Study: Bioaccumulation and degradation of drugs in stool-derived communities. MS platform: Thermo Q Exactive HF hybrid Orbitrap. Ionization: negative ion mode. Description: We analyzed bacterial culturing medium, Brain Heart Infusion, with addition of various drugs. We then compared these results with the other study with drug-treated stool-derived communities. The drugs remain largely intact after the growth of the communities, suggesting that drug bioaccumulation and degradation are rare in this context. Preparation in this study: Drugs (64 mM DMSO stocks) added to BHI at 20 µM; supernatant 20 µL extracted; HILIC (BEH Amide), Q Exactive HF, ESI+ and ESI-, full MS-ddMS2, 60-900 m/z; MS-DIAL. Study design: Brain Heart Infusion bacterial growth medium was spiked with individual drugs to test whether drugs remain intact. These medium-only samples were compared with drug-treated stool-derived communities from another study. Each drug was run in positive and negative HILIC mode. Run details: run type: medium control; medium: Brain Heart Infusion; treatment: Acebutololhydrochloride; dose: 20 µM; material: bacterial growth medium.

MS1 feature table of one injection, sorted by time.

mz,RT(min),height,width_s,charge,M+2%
386.194,2.21,2.1e5,2,-,-
83.529,2.21,2.0e5,3,-,-
718.369,2.21,2.0e5,2,-,-
293.091,2.21,1.9e5,3,-,-
256.130,2.21,1.9e5,3,-,-
396.156,2.21,1.7e5,2,-,-
66.284,2.21,1.7e5,3,-,-
308.102,2.21,1.6e5,3,-,-
241.119,2.21,1.6e5,5,-,-
241.083,2.21,1.5e5,4,-,-
369.106,2.21,1.4e5,4,-,-
564.260,2.22,1.4e6,3,1,31
380.141,2.22,1.2e6,2,-,-
687.421,2.22,9.6e5,3,1,-
155.865,2.22,8.7e5,4,-,-
210.931,2.22,8.3e5,2,-,-
159.845,2.22,6.3e5,4,-,-
166.017,2.22,6.3e5,2,-,-
429.182,2.22,6.2e5,5,1,-
132.946,2.22,4.8e5,4,-,-
482.299,2.22,4.6e5,2,-,-
183.015,2.22,4.5e5,3,-,-
227.033,2.22,3.7e5,2,-,-
651.326,2.22,3.6e5,2,-,-
185.165,2.22,3.5e5,3,-,-
236.929,2.22,3.3e5,3,-,-
168.832,2.22,2.6e5,4,-,-
301.196,2.22,2.5e5,3,-,-
352.128,2.22,2.4e5,3,-,-
353.112,2.22,2.4e5,2,-,-
270.146,2.22,2.2e5,2,-,-
134.943,2.22,2.2e5,3,-,-
269.037,2.22,2.2e5,3,-,-
254.151,2.22,2.2e5,2,-,-
372.157,2.22,2.2e5,2,-,-
320.135,2.22,2.1e5,4,-,-
319.094,2.22,2.0e5,4,-,-
74.535,2.22,1.9e5,3,-,-
83.530,2.22,1.8e5,3,-,-
302.558,2.22,1.8e5,2,-,-
374.140,2.22,1.7e5,3,-,-
154.868,2.22,1.6e5,4,-,-
132.071,2.22,1.4e5,2,-,-
336.170,2.22,1.5e6,4,1,29
153.868,2.22,1.2e6,4,-,-
557.333,2.22,5.4e5,1,-,-
246.098,2.22,3.2e5,6,-,-
274.141,2.22,3.0e5,3,-,-
157.862,2.22,2.2e5,3,-,-
135.894,2.22,2.0e5,3,-,-
219.008,2.22,1.9e5,2,-,-
468.247,2.22,1.7e5,3,-,-
66.283,2.22,1.7e5,3,-,-
74.536,2.22,1.5e5,3,-,-
453.195,2.23,7.1e5,3,-,-
417.218,2.23,6.3e5,3,-,-
372.144,2.23,4.5e5,3,-,-
326.115,2.23,3.5e5,3,-,-
328.113,2.23,3.1e5,2,-,-
193.979,2.23,2.8e5,3,-,-
455.192,2.23,2.2e5,3,-,-
264.099,2.23,2.2e5,3,-,-
370.099,2.23,1.7e5,2,-,-
252.942,2.23,1.6e5,2,-,-
82.971,2.24,1.3e6,3,-,-
70.945,2.24,7.0e5,3,-,-
290.139,2.24,6.7e5,2,-,-
332.126,2.24,5.7e5,3,-,-
72.942,2.24,5.4e5,3,-,-
140.975,2.24,5.4e5,2,-,-
136.891,2.24,5.3e5,4,-,-
142.972,2.24,4.6e5,3,-,-
195.976,2.24,3.6e5,2,-,-
87.972,2.24,3.5e5,2,-,-
174.946,2.24,3.1e5,3,-,-
363.112,2.24,2.5e5,2,-,-
197.973,2.24,2.3e5,2,-,-
89.969,2.24,2.2e5,3,-,-
115.920,2.24,1.8e5,5,-,-
329.127,2.24,1.3e6,3,1,33
327.135,2.24,4.6e5,3,-,-
368.102,2.24,4.5e5,3,-,-
428.189,2.24,2.4e5,4,-,-
170.833,2.24,1.8e5,3,-,-
172.957,2.24,1.6e5,3,-,-
231.044,2.24,1.5e5,3,-,-
246.044,2.24,1.4e5,6,-,-
160.806,2.25,9.6e5,3,-,-
200.067,2.25,9.2e5,2,-,-
221.024,2.25,8.3e5,2,-,-
238.041,2.25,6.9e5,3,-,-
488.262,2.25,4.8e5,3,-,-
290.104,2.25,4.0e5,3,-,-
279.099,2.25,3.4e5,3,-,-
215.082,2.25,3.3e5,2,-,-
265.083,2.25,2.4e5,2,-,-
154.849,2.25,1.5e5,2,-,-
443.288,2.25,1.4e5,3,-,-
330.113,2.26,1.5e6,3,1,-
297.105,2.26,1.5e6,2,-,-
